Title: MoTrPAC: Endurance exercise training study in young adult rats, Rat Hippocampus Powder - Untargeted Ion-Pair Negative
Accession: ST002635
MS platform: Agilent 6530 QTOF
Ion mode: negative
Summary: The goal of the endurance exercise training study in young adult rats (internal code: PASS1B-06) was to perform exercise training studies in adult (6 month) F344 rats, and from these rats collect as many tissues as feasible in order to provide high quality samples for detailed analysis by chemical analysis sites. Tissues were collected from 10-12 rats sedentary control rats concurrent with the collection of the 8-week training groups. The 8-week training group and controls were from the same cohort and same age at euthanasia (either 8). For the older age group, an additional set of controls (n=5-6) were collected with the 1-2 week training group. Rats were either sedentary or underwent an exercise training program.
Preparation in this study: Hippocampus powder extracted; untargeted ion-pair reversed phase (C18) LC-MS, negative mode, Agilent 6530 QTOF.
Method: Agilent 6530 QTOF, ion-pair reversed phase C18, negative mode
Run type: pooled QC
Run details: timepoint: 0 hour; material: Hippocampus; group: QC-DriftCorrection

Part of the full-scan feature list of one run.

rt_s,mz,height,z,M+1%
512,78.960,4.5e3,-,-
512,59.909,4.0e3,-,-
512,60.010,3.8e3,-,-
512,61.116,3.5e3,-,-
512,124.246,3.5e3,-,-
512,60.118,3.4e3,-,-
512,59.855,3.1e3,-,-
512,79.268,3.1e3,-,-
512,60.038,2.9e3,-,-
512,59.803,2.9e3,-,-
512,89.744,2.7e3,-,-
512,79.209,2.6e3,-,-
512,61.776,2.3e3,-,-
512,80.507,2.3e3,-,-
512,100.809,2.2e3,-,-
512,80.685,2.1e3,-,-
512,447.987,2.1e3,-,-
512,707.137,2.0e3,-,-
512,91.796,1.9e3,-,-
512,124.457,1.8e3,-,-
512,96.970,1.7e3,-,-
512,81.812,1.7e3,-,-
512,666.102,1.7e3,-,-
512,102.239,1.7e3,-,-
512,793.049,1.6e3,-,-
512,1054.200,1.6e3,-,-
512,75.179,1.6e3,-,-
512,443.986,1.5e3,-,-
512,125.870,1.5e3,-,-
512,106.436,1.4e3,-,-
512,125.939,1.4e3,-,-
512,125.409,1.3e3,-,-
513,587.148,5.4e3,1,31
513,1059.159,3.9e3,2,86
513,59.881,3.6e3,-,-
513,61.169,3.0e3,-,-
513,80.565,3.0e3,-,-
513,61.010,2.5e3,-,-
513,61.222,2.5e3,-,-
513,79.330,2.4e3,-,-
513,62.227,2.3e3,-,-
513,100.743,2.3e3,-,-
513,62.281,2.2e3,-,-
513,62.333,2.1e3,-,-
513,102.107,2.0e3,-,-
513,100.677,1.9e3,-,-
513,61.856,1.9e3,-,-
513,688.493,1.9e3,-,-
513,61.275,1.9e3,-,-
513,710.122,1.8e3,-,-
513,60.826,1.8e3,-,-
513,576.074,1.7e3,-,-
513,102.044,1.5e3,-,-
513,127.431,1.5e3,-,-
513,90.767,1.5e3,-,-
513,125.729,1.5e3,-,-
513,80.447,1.4e3,-,-
513,1140.105,1.3e3,-,-
513,83.127,1.3e3,-,-
514,888.633,5.7e3,2,58
514,1070.151,5.2e3,2,75
514,1096.103,5.0e3,-,-
514,61.064,3.6e3,-,-
514,61.618,3.4e3,-,-
514,61.697,3.2e3,-,-
514,62.175,2.1e3,-,-
514,81.871,1.8e3,-,-
514,63.133,1.5e3,-,-
514,62.387,1.5e3,-,-
514,505.045,1.4e3,-,-
514,64.585,1.2e3,-,-
514,52.927,1.2e3,-,-
515,1160.139,4.5e3,1,42
515,1182.122,3.2e3,1,39
515,885.625,2.7e3,2,90
515,749.038,2.1e3,-,-
515,1074.659,2.0e3,-,-
515,718.109,1.6e3,-,-
515,211.002,1.6e3,-,-
515,1077.180,1.6e3,-,-
515,463.994,1.5e3,-,-
515,527.031,1.5e3,-,-
515,63.507,1.5e3,-,-
515,65.234,1.4e3,-,-
515,128.931,1.4e3,-,-
515,472.086,1.4e3,-,-
515,65.153,1.3e3,-,-
515,518.069,1.3e3,-,-
516,513.037,5.8e3,1,20
516,606.086,4.1e3,1,42
516,461.997,3.5e3,-,-
516,1081.640,3.3e3,2,74
516,1084.648,3.0e3,-,-
516,900.126,2.6e3,2,73
516,1092.130,2.0e3,2,96
516,907.609,2.0e3,2,61
516,509.994,1.5e3,-,-
516,464.973,1.5e3,-,-
516,942.616,1.3e3,-,-
516,54.576,1.2e3,-,-
517,532.043,5.4e3,1,17
517,794.061,3.4e3,1,41
517,507.020,2.9e3,-,-
517,835.059,2.7e3,1,43
517,453.015,2.4e3,-,-
517,529.002,2.2e3,-,-
517,1164.102,1.8e3,-,-
517,753.061,1.6e3,-,-
517,653.140,1.5e3,-,-
517,815.024,1.3e3,-,-
517,1191.104,1.3e3,-,-
517,116.929,1.2e3,-,-
517,838.030,1.2e3,-,-
518,516.012,5.6e3,-,-
518,526.029,4.1e3,-,-
518,1106.126,3.1e3,1,44
518,1185.092,2.4e3,1,68
518,819.085,2.4e3,-,-
518,915.108,2.2e3,-,-
518,879.038,1.8e3,-,-
518,1122.100,1.6e3,-,-
518,822.058,1.6e3,-,-
518,586.048,1.5e3,-,-
518,901.029,1.3e3,-,-
518,1198.091,1.3e3,-,-
519,816.049,3.1e3,-,-
519,466.014,2.6e3,-,-
519,535.018,2.6e3,-,-
519,608.030,2.5e3,-,-
519,568.046,2.3e3,-,-
519,529.008,2.0e3,-,-
519,614.048,1.8e3,-,-
519,550.992,1.3e3,-,-
519,537.994,1.3e3,-,-
519,611.005,1.2e3,-,-
519,690.032,1.2e3,-,-
520,885.056,3.4e3,-,-
520,1011.309,2.6e3,-,-
520,970.033,2.3e3,-,-
520,381.009,1.5e3,-,-
520,362.051,1.4e3,-,-
520,964.014,1.2e3,-,-
520,937.092,1.2e3,-,-
521,557.282,3.2e3,1,39
521,517.013,1.2e3,-,-
523,600.988,1.9e3,-,-
523,1051.947,1.7e3,1,45
525,528.139,2.1e3,-,-
525,130.944,1.7e3,-,-
526,306.077,2.5e3,-,-
526,853.219,1.8e3,1,57
526,875.199,1.4e3,-,-
529,517.287,3.7e3,1,31
530,59.015,2.1e3,-,-
530,422.998,1.2e3,-,-
531,217.003,1.4e3,-,-
532,463.011,1.5e3,-,-
535,141.018,1.4e3,-,-
536,115.004,1.4e3,-,-
538,601.308,5.3e3,-,-
538,328.046,4.7e3,1,16
538,528.136,1.8e3,-,-
539,982.016,2.3e3,-,-
541,306.077,3.1e3,-,-
542,650.099,2.6e3,-,-
542,844.359,2.4e3,-,-
542,917.219,2.2e3,2,59
542,1092.251,1.4e3,-,-
542,871.172,1.2e3,-,-
544,667.065,3.2e3,1,46
544,950.191,1.4e3,2,60
544,482.103,1.3e3,-,-
545,261.074,3.0e3,-,-
545,275.089,2.0e3,-,-
545,652.172,1.9e3,1,42
546,636.128,3.6e3,1,25
546,773.198,2.9e3,1,39
546,561.314,2.8e3,1,35
546,1002.171,2.6e3,-,-
546,677.092,2.0e3,1,36
546,651.098,1.9e3,-,-
546,395.089,1.8e3,-,-
546,661.127,1.8e3,-,-
546,939.201,1.5e3,2,56
546,753.083,1.4e3,-,-
546,996.174,1.3e3,1,53
546,303.122,1.3e3,-,-
546,1101.743,1.2e3,-,-
546,1166.274,1.2e3,1,69
546,1007.242,1.2e3,1,47
547,981.191,2.7e3,1,63
547,671.079,2.2e3,-,-
547,247.059,1.8e3,-,-
547,740.086,1.7e3,-,-
548,881.189,1.8e3,-,-
548,974.203,1.5e3,1,57
548,734.066,1.2e3,-,-
549,1097.253,4.4e3,1,54
549,1119.236,3.7e3,1,46
549,1141.214,1.3e3,-,-
